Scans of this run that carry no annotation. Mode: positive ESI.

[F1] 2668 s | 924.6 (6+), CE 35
mz,intensity
714.8,30
758.6,46
780.1,100
849.6,26
854.3,53
858.4,40
875.2,25
882.2,28
896.8,54
902.3,26
906.5,36
909.8,31
912.8,25
953.4,29
954.6,26
968.5,42
985.5,32
991.5,29
992.4,49
999.6,33
1000.5,60
1009.5,65
1029.5,31
1090.3,29
1129.8,34
1138.3,65
1139.0,35
1144.6,41
1153.9,31
1170.8,38
1175.2,29
1176.2,46
1193.0,42
1197.0,67
1197.7,51
1215.0,26

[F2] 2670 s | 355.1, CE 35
mz,intensity
267.0,100
284.9,15
336.5,2
337.1,6
339.1,5

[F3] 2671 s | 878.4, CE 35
mz,intensity
438.4,6
480.2,6
533.4,5
536.5,5
551.4,15
579.4,8
647.7,6
650.5,9
664.4,15
666.3,6
692.5,7
733.5,6
746.5,5
747.4,9
748.6,7
749.4,6
761.4,16
762.6,7
763.6,10
764.8,13
765.5,63
779.7,9
832.0,5
833.4,25
835.5,4
842.5,10
843.5,18
849.9,18
850.7,65
859.7,15
860.6,100
861.5,93
863.3,5
864.2,7
866.1,4
866.9,5

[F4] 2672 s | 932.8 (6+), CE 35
mz,intensity
758.6,50
845.5,19
846.4,17
853.9,26
861.8,19
865.3,28
872.9,17
882.1,24
884.7,24
888.7,19
890.0,20
897.4,19
900.2,18
902.5,40
906.4,33
909.8,50
914.5,100
915.2,73
916.0,32
917.0,33
918.8,30
949.9,19
962.9,20
1001.4,20
1003.0,17
1004.3,18
1005.3,17
1008.8,17
1137.1,27
1148.0,22
1149.5,19
1161.3,17
1187.0,32
1203.5,24
1208.1,28
1209.1,38

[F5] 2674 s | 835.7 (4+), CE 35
mz,intensity
379.8,21
601.6,38
605.5,23
606.3,24
627.6,46
653.6,23
658.0,37
714.8,56
720.2,21
721.3,24
740.6,55
758.5,93
759.6,61
764.8,22
765.8,90
780.2,63
788.6,23
803.3,83
814.2,20
817.5,58
818.2,56
819.5,21
820.3,41
822.1,96
855.4,33
882.2,29
896.5,26
932.5,100
943.5,20
1001.0,21
1008.8,99
1009.7,49
1045.7,87
1065.4,30
1201.9,39
1291.2,39

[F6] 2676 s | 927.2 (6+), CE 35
mz,intensity
714.7,16
758.5,53
762.0,19
780.2,49
845.7,20
854.1,29
858.6,63
882.1,31
900.3,56
903.7,54
904.4,21
911.0,27
912.1,19
913.0,15
957.6,54
968.5,48
972.9,37
990.7,20
992.4,16
996.7,25
1001.1,29
1008.6,25
1033.9,18
1110.6,37
1129.6,53
1138.5,32
1144.4,48
1153.5,15
1157.8,57
1174.9,17
1176.1,15
1179.5,50
1181.9,36
1196.7,30
1201.3,100
1296.8,34

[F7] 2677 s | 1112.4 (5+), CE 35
mz,intensity
758.4,21
779.6,16
836.9,22
845.6,17
878.7,18
932.6,30
951.1,17
951.8,25
953.0,26
959.1,69
1045.8,26
1053.4,64
1143.2,21
1171.5,54
1196.1,58
1196.8,30
1201.7,39
1202.7,22
1220.5,38
1221.3,17
1224.6,25
1225.2,100
1251.5,27
1253.0,44
1253.7,27
1266.1,19
1277.4,16
1281.3,15
1282.1,60
1296.7,17
1332.7,21
1334.6,24
1344.0,51
1380.7,18
1437.3,32
1438.1,43

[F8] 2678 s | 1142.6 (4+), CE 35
mz,intensity
758.5,30
836.8,38
845.6,27
932.6,56
951.4,51
953.6,22
959.2,40
998.5,22
1035.9,25
1045.7,73
1110.8,28
1113.7,23
1122.6,25
1126.8,41
1129.9,31
1169.9,36
1175.4,41
1201.7,59
1202.6,33
1207.1,29
1212.9,40
1213.7,23
1251.4,41
1258.7,26
1265.1,22
1283.2,23
1289.0,41
1326.0,25
1332.2,31
1337.9,35
1429.2,48
1437.3,88
1438.0,100
1438.8,27
1440.1,24
1694.9,23

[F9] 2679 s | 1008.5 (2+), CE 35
mz,intensity
601.4,8
658.3,6
702.2,5
714.9,6
758.5,26
759.5,6
780.2,20
827.8,11
836.8,94
845.5,19
894.1,9
932.6,55
933.6,16
942.1,7
942.8,14
951.4,100
971.6,43
972.6,18
976.4,5
987.4,6
990.6,11
991.4,19
992.3,11
993.9,6
1045.7,53
1046.7,20
1084.7,22
1085.7,7
1171.8,12
1201.8,54
1202.9,18
1240.7,8
1315.0,18
1316.0,7
1428.0,10
1559.1,5

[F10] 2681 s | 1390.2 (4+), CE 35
mz,intensity
836.8,26
878.6,28
932.6,38
951.4,59
1045.7,47
1120.8,31
1201.8,48
1202.9,22
1311.8,21
1316.1,59
1335.0,40
1343.8,89
1429.0,32
1437.6,88
1438.4,49
1475.1,46
1480.8,100
1499.7,22
1505.3,22
1506.1,37
1518.2,34
1523.7,44
1543.6,28
1555.4,32
1556.2,31
1557.0,27
1561.0,70
1561.8,59
1588.8,52
1594.7,86
1613.6,34
1627.1,54
1632.7,74
1633.4,41
1670.5,31
1830.2,42

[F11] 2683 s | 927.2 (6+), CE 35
mz,intensity
714.7,15
758.6,39
762.1,25
771.3,14
780.3,36
845.6,17
854.0,27
858.5,50
882.2,43
896.6,27
900.3,37
904.0,100
911.0,22
943.5,14
957.6,29
961.1,13
964.2,17
968.4,59
973.0,37
990.3,17
991.3,24
996.6,20
1000.7,18
1001.3,13
1008.9,17
1033.9,13
1110.6,37
1129.6,73
1138.5,38
1144.2,37
1157.7,44
1179.5,28
1181.9,32
1196.8,36
1201.3,81
1296.7,20

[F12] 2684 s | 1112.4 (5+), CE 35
mz,intensity
758.5,19
836.9,27
932.6,31
951.2,23
952.0,19
952.9,17
953.7,26
958.6,20
959.2,48
1008.9,18
1045.7,28
1049.8,21
1053.1,59
1053.8,23
1143.2,21
1158.0,18
1171.6,60
1196.5,84
1201.7,54
1220.8,44
1224.6,33
1225.3,100
1250.8,17
1253.4,57
1258.1,17
1259.0,24
1277.6,22
1282.0,61
1332.1,23
1333.1,17
1334.6,24
1343.4,22
1344.2,33
1429.2,19
1437.7,48
1438.6,30

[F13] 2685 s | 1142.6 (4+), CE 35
mz,intensity
758.5,20
837.2,17
845.6,20
848.3,16
932.6,44
951.2,20
951.8,18
953.2,20
958.8,26
1045.7,40
1075.9,14
1110.9,18
1126.5,15
1127.3,23
1129.8,21
1169.4,19
1201.2,16
1201.9,34
1202.9,13
1213.4,24
1250.9,19
1251.6,15
1258.4,14
1259.1,16
1265.1,14
1288.7,20
1332.2,19
1337.6,13
1381.0,17
1428.9,21
1429.8,24
1437.7,100
1438.6,40
1440.1,17
1539.8,14
1695.0,17

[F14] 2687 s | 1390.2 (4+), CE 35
mz,intensity
836.9,22
878.5,17
932.6,31
951.3,28
1045.6,27
1120.7,24
1201.7,32
1202.7,20
1281.7,17
1311.8,18
1315.3,19
1316.1,45
1335.0,23
1343.4,18
1344.0,41
1429.3,21
1437.7,98
1475.0,38
1480.9,100
1505.9,38
1518.3,23
1524.0,26
1543.3,17
1556.3,26
1557.2,18
1561.1,36
1561.8,45
1594.3,63
1595.0,21
1613.7,22
1627.5,18
1632.4,29
1633.1,54
1670.7,31
1708.5,21
1901.2,19

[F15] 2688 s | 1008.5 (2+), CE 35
mz,intensity
601.4,12
658.0,7
702.3,9
714.5,9
758.5,34
780.0,13
827.5,8
836.8,100
845.6,26
894.2,11
932.6,71
933.7,7
942.2,11
942.9,15
951.4,95
954.5,8
964.9,8
971.6,59
972.7,10
975.8,7
976.5,11
982.6,8
987.3,16
988.0,9
990.9,27
991.9,48
1045.6,67
1046.8,12
1084.6,33
1171.7,14
1201.8,65
1202.9,11
1222.7,8
1240.8,12
1314.8,29
1428.0,13

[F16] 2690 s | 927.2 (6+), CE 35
mz,intensity
758.5,12
762.2,17
780.0,13
854.0,8
858.6,22
875.4,9
881.9,20
882.8,12
896.8,19
900.4,39
904.0,100
904.9,8
910.9,24
913.0,8
959.8,7
968.4,19
972.7,11
991.3,8
996.6,9
1000.8,11
1008.8,14
1090.5,11
1110.3,12
1111.1,11
1125.9,7
1129.2,13
1129.8,32
1130.5,18
1138.3,26
1144.3,29
1157.6,17
1179.5,10
1182.0,16
1196.6,11
1201.2,21
1296.6,7

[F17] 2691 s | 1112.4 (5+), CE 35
mz,intensity
758.4,18
837.3,16
932.6,24
951.5,28
953.4,25
958.9,48
959.5,23
1045.7,28
1046.6,19
1049.7,23
1053.3,57
1096.3,16
1143.1,26
1167.5,23
1171.1,22
1171.8,36
1196.2,62
1197.1,23
1202.0,45
1221.0,20
1224.6,50
1225.2,100
1249.1,16
1251.7,17
1253.4,58
1258.6,24
1277.5,18
1282.0,49
1289.1,24
1297.2,19
1332.1,17
1334.8,32
1343.6,49
1344.5,17
1437.7,42
1438.7,25

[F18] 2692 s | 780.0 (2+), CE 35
mz,intensity
437.3,12
480.4,16
514.4,27
534.3,12
551.3,22
599.6,7
601.6,32
627.5,17
646.4,6
647.5,9
648.5,10
649.4,9
658.2,29
664.4,27
665.6,7
666.4,31
714.7,12
734.5,14
743.4,6
744.4,19
745.3,5
751.4,29
752.2,7
758.5,34
759.6,5
761.5,53
762.5,100
763.5,15
771.1,10
845.6,17
932.6,54
933.6,14
1027.7,5
1045.6,45
1046.7,11
1201.9,6

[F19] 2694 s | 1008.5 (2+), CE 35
mz,intensity
601.4,8
657.9,8
714.6,8
758.5,21
780.1,11
827.8,11
836.9,87
845.6,24
846.7,5
894.3,13
932.6,55
933.6,18
942.5,17
943.4,8
951.4,100
954.5,5
971.0,8
971.6,34
972.6,15
976.5,9
990.9,19
992.1,25
992.8,13
1045.7,47
1046.8,19
1084.6,22
1085.7,10
1171.7,10
1201.8,48
1202.8,20
1222.8,6
1240.7,6
1314.9,15
1315.9,9
1427.8,6
1428.9,6

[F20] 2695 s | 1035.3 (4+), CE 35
mz,intensity
758.5,25
836.8,45
932.6,61
947.3,21
951.4,52
952.6,30
953.4,64
958.8,100
959.5,57
998.2,32
999.1,22
1008.7,21
1010.8,29
1020.3,39
1021.1,25
1022.7,49
1065.1,27
1092.8,23
1110.9,35
1116.1,28
1122.1,24
1128.4,27
1201.2,25
1202.0,63
1202.9,21
1247.7,25
1248.7,37
1249.8,35
1251.5,22
1258.8,21
1265.9,42
1282.6,26
1332.0,25
1429.3,34
1437.3,41
1438.1,81

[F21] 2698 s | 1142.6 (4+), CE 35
mz,intensity
758.7,15
836.9,19
839.3,15
845.6,16
932.6,29
951.1,13
951.8,17
952.8,14
953.5,16
959.1,46
1035.9,14
1045.7,33
1110.6,16
1126.5,13
1127.5,34
1130.3,16
1169.6,17
1175.5,19
1201.7,38
1202.8,28
1207.2,13
1212.7,15
1213.5,14
1236.8,14
1251.4,20
1259.4,24
1331.8,15
1332.6,18
1338.1,16
1428.6,15
1429.6,20
1437.2,46
1438.1,100
1438.9,23
1440.8,14
1694.9,16

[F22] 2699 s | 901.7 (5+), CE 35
mz,intensity
831.2,8
846.4,13
850.8,7
851.5,9
854.3,10
858.5,34
870.2,34
870.8,23
872.0,12
875.2,23
878.2,12
882.3,32
883.6,8
886.8,7
887.9,7
961.7,20
963.9,8
968.4,17
989.9,7
992.7,9
1001.3,18
1023.4,9
1025.2,7
1029.5,9
1033.9,17
1058.1,7
1062.3,39
1072.5,8
1090.6,100
1111.1,9
1117.4,11
1122.8,7
1134.2,7
1138.3,22
1139.3,9
1144.3,27

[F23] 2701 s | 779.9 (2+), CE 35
mz,intensity
437.3,8
480.3,18
514.3,35
515.4,9
551.3,25
552.4,10
599.4,11
601.4,18
602.1,17
627.5,21
647.5,9
648.5,11
658.2,31
664.4,26
665.5,14
666.4,26
667.4,13
714.5,11
734.4,11
744.4,13
751.4,25
752.6,10
758.4,29
759.4,11
761.6,68
762.5,100
763.4,38
765.4,14
771.3,31
845.6,18
932.6,62
933.6,24
1045.7,42
1046.7,23
1201.9,10
1298.9,8

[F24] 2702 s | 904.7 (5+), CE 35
mz,intensity
849.9,12
854.1,25
858.8,63
860.0,15
871.1,12
875.4,41
878.3,15
882.1,42
882.9,17
883.7,13
886.3,13
887.5,12
888.6,23
889.6,10
890.7,17
935.3,12
968.7,18
972.7,10
975.6,56
976.7,10
992.7,9
1001.0,20
1015.7,9
1027.9,15
1034.0,23
1053.4,9
1054.6,17
1062.2,44
1072.8,9
1090.4,100
1094.2,16
1110.7,55
1111.7,11
1138.4,57
1144.6,50
1182.0,17

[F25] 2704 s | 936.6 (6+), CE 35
mz,intensity
769.2,46
865.5,32
883.6,61
893.9,43
905.9,50
908.0,71
908.6,35
909.6,85
915.4,41
918.6,43
919.6,35
920.9,76
921.9,61
923.8,97
925.4,59
952.2,41
977.5,62
978.6,65
1017.3,34
1042.1,34
1043.1,99
1045.1,53
1047.1,51
1055.7,53
1068.1,78
1103.1,66
1109.3,88
1110.6,100
1143.7,33
1147.7,38
1157.0,40
1162.3,44
1185.4,40
1239.3,57
1292.8,46
1304.5,32

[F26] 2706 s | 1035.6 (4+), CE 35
mz,intensity
758.6,26
836.8,39
845.6,19
861.9,21
932.8,26
947.3,25
951.8,31
953.4,45
959.0,100
959.8,54
999.7,19
1008.9,45
1017.1,23
1019.8,36
1020.9,52
1022.7,26
1093.7,21
1110.5,30
1111.5,26
1116.0,33
1122.2,33
1201.9,57
1225.9,23
1248.2,28
1249.0,23
1251.1,24
1259.0,28
1265.8,30
1266.9,20
1289.6,20
1293.8,20
1332.2,28
1333.0,22
1429.1,21
1437.3,28
1438.2,56

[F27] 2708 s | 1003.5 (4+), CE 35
mz,intensity
758.6,19
836.8,21
845.6,15
899.6,13
910.2,14
932.7,29
933.7,13
938.8,14
951.3,47
952.6,16
953.5,16
959.0,100
960.0,21
982.7,18
983.7,14
985.3,13
988.2,15
989.8,37
991.3,15
1045.7,29
1055.7,12
1056.7,12
1066.0,21
1119.8,24
1121.0,17
1137.8,29
1138.8,24
1166.1,12
1170.5,16
1201.6,40
1251.1,26
1251.8,14
1258.6,19
1332.6,29
1437.5,13
1439.0,12

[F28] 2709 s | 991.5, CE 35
mz,intensity
551.2,10
649.3,6
664.4,11
692.6,9
761.5,7
762.8,7
763.6,9
764.5,13
765.5,8
777.5,13
779.4,9
805.6,9
832.7,8
850.7,8
860.5,23
861.8,10
876.6,11
877.8,18
878.5,75
892.5,22
896.6,8
897.6,6
902.5,7
927.3,9
930.3,5
933.8,22
946.6,17
956.6,14
962.9,7
963.7,58
968.4,5
969.9,10
971.5,6
972.6,19
973.6,87
974.6,100

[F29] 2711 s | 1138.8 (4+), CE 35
mz,intensity
758.6,49
836.7,34
932.5,88
951.5,39
952.8,63
958.6,61
959.2,43
1045.9,75
1063.7,46
1075.4,33
1100.2,35
1111.6,38
1113.5,33
1118.4,41
1119.5,65
1120.6,42
1121.4,42
1122.6,55
1169.6,33
1202.1,61
1245.7,34
1251.0,42
1258.4,38
1259.5,67
1317.1,38
1325.5,49
1334.9,72
1337.8,52
1343.5,61
1428.8,48
1429.5,68
1437.7,100
1438.8,46
1439.9,65
1523.1,33
1678.0,40

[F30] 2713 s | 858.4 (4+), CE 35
mz,intensity
701.7,31
710.8,21
743.6,24
765.6,30
779.7,25
783.7,26
817.5,26
821.4,23
828.8,41
835.1,31
837.3,26
839.4,62
840.5,100
842.7,41
845.6,46
846.7,29
878.6,26
911.7,23
926.3,21
933.4,22
941.8,29
966.3,20
975.4,29
991.5,23
997.2,22
1015.6,20
1021.3,29
1054.1,37
1067.3,23
1072.8,88
1111.3,41
1120.7,24
1134.2,29
1168.2,23
1181.0,25
1266.1,28

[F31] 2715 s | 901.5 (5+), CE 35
mz,intensity
846.8,10
849.6,7
854.0,16
858.5,26
870.3,42
871.3,8
875.5,24
877.8,8
878.6,5
882.1,30
883.1,14
886.5,8
887.7,9
889.2,9
961.5,19
962.6,6
973.0,10
996.6,7
1000.8,7
1025.3,5
1033.7,12
1057.8,10
1062.1,35
1066.3,6
1072.8,6
1086.1,8
1087.0,9
1090.4,100
1091.5,9
1110.8,20
1133.0,9
1138.3,13
1139.0,12
1144.4,21
1160.2,6
1182.1,7

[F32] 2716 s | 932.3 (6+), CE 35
mz,intensity
758.6,67
794.4,68
854.3,42
858.9,51
882.5,47
900.6,54
902.8,59
903.9,79
906.9,47
907.9,32
910.0,44
911.3,62
914.7,100
915.6,96
916.6,40
917.7,45
918.9,47
949.7,35
965.8,33
968.8,73
973.1,37
1001.4,32
1023.5,36
1034.7,47
1110.9,73
1129.8,44
1137.2,39
1138.7,65
1144.5,60
1154.0,45
1165.1,44
1182.7,56
1201.5,67
1208.2,45
1209.0,70
1296.8,32

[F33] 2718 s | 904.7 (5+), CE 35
mz,intensity
849.6,17
854.2,43
858.8,95
860.3,15
875.5,27
878.0,31
882.2,67
882.8,45
886.5,14
887.2,29
891.0,17
892.5,16
968.4,27
969.4,17
973.0,26
975.6,53
976.7,23
977.8,15
985.1,16
992.3,16
1001.1,17
1033.7,28
1034.3,14
1037.9,22
1053.6,15
1062.2,35
1065.7,13
1090.3,49
1091.0,47
1094.4,88
1110.8,45
1111.7,19
1138.5,70
1139.2,28
1144.8,100
1182.1,21

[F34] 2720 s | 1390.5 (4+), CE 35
mz,intensity
758.4,21
837.1,43
932.7,41
951.2,44
1045.7,33
1111.2,22
1120.6,28
1201.7,55
1224.6,24
1315.1,25
1316.2,61
1317.6,22
1343.8,32
1368.8,22
1374.8,27
1428.7,20
1437.5,28
1438.2,48
1449.7,20
1468.8,20
1480.5,96
1496.8,31
1498.4,21
1517.5,20
1523.4,56
1524.2,24
1543.5,38
1561.4,100
1566.6,23
1572.7,21
1588.8,27
1594.3,77
1632.9,41
1669.8,31
1708.4,23
1829.9,58

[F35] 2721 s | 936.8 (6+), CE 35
mz,intensity
565.8,61
758.9,53
837.1,56
860.1,46
861.5,71
884.0,60
892.6,46
895.9,50
900.2,67
901.8,59
912.0,58
913.2,58
918.8,83
919.6,69
920.3,47
921.2,70
923.0,50
960.5,61
971.2,54
977.5,76
982.8,77
991.3,52
1009.0,91
1013.7,51
1049.9,44
1054.7,58
1063.6,67
1093.8,45
1111.0,100
1119.7,83
1121.6,63
1136.4,56
1158.7,51
1236.5,50
1282.4,88
1297.1,45

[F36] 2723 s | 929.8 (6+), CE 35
mz,intensity
758.5,77
770.2,21
778.9,15
826.7,15
854.2,28
858.6,62
882.2,39
896.7,24
900.0,21
903.5,72
907.0,100
910.8,41
911.6,14
915.5,21
918.3,22
943.4,19
960.8,55
964.4,26
968.4,26
989.9,17
998.0,18
998.7,38
999.4,19
1038.0,17
1111.0,23
1133.5,41
1138.4,55
1144.5,54
1161.6,21
1176.2,16
1182.0,41
1183.7,24
1200.8,46
1205.2,87
1220.3,25
1296.8,27

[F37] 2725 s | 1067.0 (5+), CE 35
mz,intensity
932.6,18
933.6,14
934.6,13
958.7,12
973.2,17
994.5,13
1001.2,49
1007.5,13
1011.0,19
1029.8,23
1033.8,79
1034.7,18
1037.2,67
1038.2,17
1040.6,32
1044.2,16
1046.2,22
1047.2,12
1048.7,12
1049.6,19
1050.4,17
1133.4,16
1162.0,78
1182.3,26
1183.4,100
1200.7,55
1201.5,30
1205.2,94
1220.0,16
1220.7,15
1258.9,25
1297.2,17
1329.5,12
1331.8,12
1334.8,80
1437.7,22

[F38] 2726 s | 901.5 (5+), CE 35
mz,intensity
846.9,9
847.5,6
854.2,20
858.7,17
866.2,5
870.4,32
871.6,6
875.5,16
878.2,8
882.4,24
886.7,8
887.9,5
889.2,6
889.9,5
961.0,5
961.7,15
968.5,11
972.5,6
996.7,7
1001.0,13
1021.3,6
1029.7,7
1034.0,11
1044.5,5
1053.6,6
1057.9,7
1062.2,31
1072.8,5
1086.6,8
1090.6,100
1110.6,14
1111.9,5
1123.6,9
1138.6,14
1144.4,17
1145.1,6

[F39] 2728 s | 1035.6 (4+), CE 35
mz,intensity
758.5,21
836.7,18
845.6,16
861.4,27
870.2,35
932.5,35
951.5,44
952.6,18
953.6,36
959.1,74
959.8,30
1008.7,15
1022.9,27
1064.9,16
1070.9,14
1093.2,17
1110.9,19
1112.5,15
1128.3,15
1189.5,15
1193.1,14
1201.6,100
1202.5,55
1248.0,25
1248.9,27
1249.9,27
1251.8,15
1258.7,20
1259.5,31
1265.8,26
1266.9,15
1289.1,17
1332.1,17
1429.1,15
1437.8,30
1438.5,38

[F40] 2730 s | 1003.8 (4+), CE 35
mz,intensity
674.7,14
675.6,14
748.7,14
758.5,17
786.6,16
805.9,34
806.6,16
836.6,15
845.5,19
888.8,14
899.7,17
932.6,39
933.7,16
951.3,41
953.7,36
959.1,72
959.7,25
983.9,23
989.6,16
990.2,47
1045.6,26
1056.3,22
1065.2,19
1075.8,14
1119.7,24
1137.7,43
1138.8,36
1170.8,17
1193.1,15
1201.5,100
1202.5,32
1258.6,25
1259.6,19
1323.7,19
1332.5,19
1438.0,28

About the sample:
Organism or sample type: Homo sapiens
MS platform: Thermo LTQ XL
Method: gel loaded with 2ug_Protein
Fraction: gel slice S
Treatment: exercise on treadmill
Material: sweat
This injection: chromatography: Reversed phase; Easy-Spray PepMap 50µm x 150µm, 100Å, 2µm
Dataset: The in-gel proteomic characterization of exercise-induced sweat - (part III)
